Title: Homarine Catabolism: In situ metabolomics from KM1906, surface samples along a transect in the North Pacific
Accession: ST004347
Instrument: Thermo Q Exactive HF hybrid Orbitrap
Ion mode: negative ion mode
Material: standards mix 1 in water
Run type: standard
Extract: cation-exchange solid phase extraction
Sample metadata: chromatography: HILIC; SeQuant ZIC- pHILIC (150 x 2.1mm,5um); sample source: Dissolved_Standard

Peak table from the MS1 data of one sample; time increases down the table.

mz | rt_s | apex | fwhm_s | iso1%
146.035 | 1256 | 1.2e5 | 20 | -
76.987 | 1256 | 1.1e5 | 7 | -
120.019 | 1256 | 1.1e5 | 32 | -
146.072 | 1256 | 1.1e5 | 46 | -
150.030 | 1256 | 1.1e5 | 26 | -
96.056 | 1256 | 1.0e5 | 19 | -
139.050 | 1256 | 1.0e5 | 19 | -
94.004 | 1256 | 9.4e4 | 11 | -
135.056 | 1256 | 9.2e4 | 29 | -
108.056 | 1256 | 9.1e4 | 42 | -
118.008 | 1256 | 7.8e4 | 28 | -
215.082 | 1256 | 7.1e4 | 11 | -
151.062 | 1256 | 6.4e4 | 12 | -
141.030 | 1256 | 5.4e4 | 9 | -
87.019 | 1256 | 5.3e4 | 6 | -
210.078 | 1256 | 5.3e4 | 7 | -
93.019 | 1256 | 5.0e4 | 5 | -
124.004 | 1256 | 4.8e4 | 12 | -
320.896 | 1257 | 7.5e4 | 6 | -
258.921 | 1258 | 7.1e4 | 28 | -
140.977 | 1258 | 6.8e4 | 24 | -
61.037 | 1258 | 5.8e4 | 12 | -
63.961 | 1258 | 5.7e4 | 7 | -
158.944 | 1258 | 5.2e4 | 10 | -
184.938 | 1259 | 6.6e4 | 14 | -
61.036 | 1261 | 1.0e5 | 14 | -
212.016 | 1262 | 1.2e5 | 6 | -
249.977 | 1262 | 8.0e4 | 63 | -
155.946 | 1262 | 7.4e4 | 41 | -
107.037 | 1262 | 7.3e4 | 14 | -
89.013 | 1262 | 6.5e4 | 12 | -
436.828 | 1262 | 5.8e4 | 19 | -
204.089 | 1263 | 7.5e4 | 17 | -
310.903 | 1263 | 6.5e4 | 20 | -
498.829 | 1264 | 7.6e4 | 33 | -
194.952 | 1264 | 4.6e4 | 10 | -
146.097 | 1266 | 6.6e4 | 9 | -
84.019 | 1267 | 9.7e4 | 33 | -
140.977 | 1268 | 9.0e4 | 10 | -
520.810 | 1268 | 7.5e4 | 16 | -
69.008 | 1268 | 9.4e4 | 6 | -
88.003 | 1268 | 5.3e4 | 7 | -
138.019 | 1269 | 7.8e4 | 36 | -
227.016 | 1270 | 1.1e5 | 23 | -
283.630 | 1270 | 6.4e4 | 10 | -
156.908 | 1271 | 1.7e5 | 15 | -
195.906 | 1271 | 5.8e4 | 21 | -
150.030 | 1272 | 7.9e4 | 12 | -
139.050 | 1272 | 6.5e4 | 30 | -
140.965 | 1273 | 9.2e4 | 188 | -
237.124 | 1273 | 5.4e4 | 6 | -
109.941 | 1273 | 4.1e4 | 7 | -
215.083 | 1274 | 5.2e4 | 12 | -
336.899 | 1274 | 5.1e4 | 9 | -
117.091 | 1275 | 8.1e4 | 14 | -
135.035 | 1275 | 7.9e4 | 11 | -
146.097 | 1275 | 5.3e4 | 8 | -
107.037 | 1275 | 4.1e4 | 7 | -
158.908 | 1276 | 6.4e4 | 21 | -
198.078 | 1277 | 7.1e4 | 20 | -
61.009 | 1277 | 5.3e4 | 9 | -
178.963 | 1277 | 4.4e4 | 10 | -
224.915 | 1278 | 6.5e4 | 19 | -
323.875 | 1278 | 5.8e4 | 6 | -
407.902 | 1278 | 5.3e4 | 8 | -
204.088 | 1278 | 5.1e4 | 7 | -
358.881 | 1278 | 4.1e4 | 8 | -
144.056 | 1279 | 9.6e4 | 23 | -
67.029 | 1279 | 9.0e4 | 28 | -
116.024 | 1279 | 6.8e4 | 20 | -
184.063 | 1279 | 6.4e4 | 10 | -
201.078 | 1279 | 6.0e4 | 19 | -
300.905 | 1280 | 9.7e4 | 46 | -
88.003 | 1280 | 5.7e4 | 20 | -
212.235 | 1281 | 2.6e5 | 16 | -
190.073 | 1282 | 7.3e4 | 30 | -
134.072 | 1282 | 7.1e4 | 18 | -
376.861 | 1282 | 7.0e4 | 15 | -
194.952 | 1282 | 5.3e4 | 6 | -
336.869 | 1282 | 5.0e4 | 7 | -
212.241 | 1282 | 1.1e5 | 15 | -
256.237 | 1283 | 7.1e4 | 48 | -
133.059 | 1283 | 5.2e4 | 11 | -
313.932 | 1284 | 3.9e4 | 10 | -
100.003 | 1284 | 3.3e4 | 6 | -
146.035 | 1285 | 7.1e4 | 30 | -
138.030 | 1285 | 7.1e4 | 24 | -
118.941 | 1286 | 5.8e4 | 18 | -
283.630 | 1287 | 6.3e4 | 16 | -
336.899 | 1287 | 5.2e4 | 8 | -
228.089 | 1287 | 4.4e4 | 13 | -
66.009 | 1288 | 1.7e5 | 17 | -
78.958 | 1288 | 8.0e4 | 59 | -
204.088 | 1288 | 5.3e4 | 16 | -
123.984 | 1288 | 4.3e4 | 10 | -
258.922 | 1289 | 8.3e4 | 20 | -
87.019 | 1289 | 5.5e4 | 26 | -
77.968 | 1289 | 4.6e4 | 8 | -
129.030 | 1290 | 5.9e4 | 7 | -
112.039 | 1290 | 5.4e4 | 11 | -
146.024 | 1290 | 5.1e4 | 6 | -
63.961 | 1290 | 4.5e4 | 9 | -
96.987 | 1290 | 4.4e4 | 21 | -
72.008 | 1291 | 5.4e4 | 12 | -
322.886 | 1291 | 4.2e4 | 7 | -
215.083 | 1292 | 6.7e4 | 9 | -
332.897 | 1293 | 6.4e4 | 34 | -
61.027 | 1293 | 5.5e4 | 24 | -
235.122 | 1293 | 5.2e4 | 6 | -
166.062 | 1295 | 9.8e4 | 18 | -
212.015 | 1295 | 9.2e4 | 11 | -
146.072 | 1295 | 8.1e4 | 20 | -
135.056 | 1295 | 6.5e4 | 10 | -
298.914 | 1296 | 9.8e4 | 18 | -
165.041 | 1296 | 6.0e4 | 12 | -
195.906 | 1297 | 4.3e4 | 9 | -
198.954 | 1298 | 5.6e4 | 7 | -
155.946 | 1298 | 4.5e4 | 8 | -
310.878 | 1299 | 6.1e4 | 34 | -
102.055 | 1299 | 3.8e4 | 7 | -
498.829 | 1301 | 8.0e4 | 14 | -
61.002 | 1303 | 1.6e5 | 5 | -
61.009 | 1304 | 4.6e4 | 8 | -
144.056 | 1305 | 9.9e4 | 6 | -
127.050 | 1305 | 8.2e4 | 13 | -
144.975 | 1306 | 2.2e5 | 73 | -
212.018 | 1306 | 1.3e5 | 44 | -
204.088 | 1307 | 6.7e4 | 10 | -
68.024 | 1307 | 6.5e4 | 6 | -
119.060 | 1307 | 5.4e4 | 6 | -
63.961 | 1308 | 7.0e4 | 9 | -
283.630 | 1308 | 6.9e4 | 7 | -
215.082 | 1308 | 5.9e4 | 14 | -
310.903 | 1308 | 4.7e4 | 6 | -
165.019 | 1308 | 4.3e4 | 18 | -
98.035 | 1309 | 7.5e4 | 6 | -
117.091 | 1309 | 6.3e4 | 21 | -
178.062 | 1309 | 6.2e4 | 6 | -
112.985 | 1310 | 5.3e4 | 8 | -
300.905 | 1312 | 5.8e4 | 12 | -
103.039 | 1314 | 4.8e4 | 7 | -
332.897 | 1315 | 8.2e4 | 14 | -
178.934 | 1315 | 6.3e4 | 21 | -
256.237 | 1316 | 8.1e4 | 9 | -
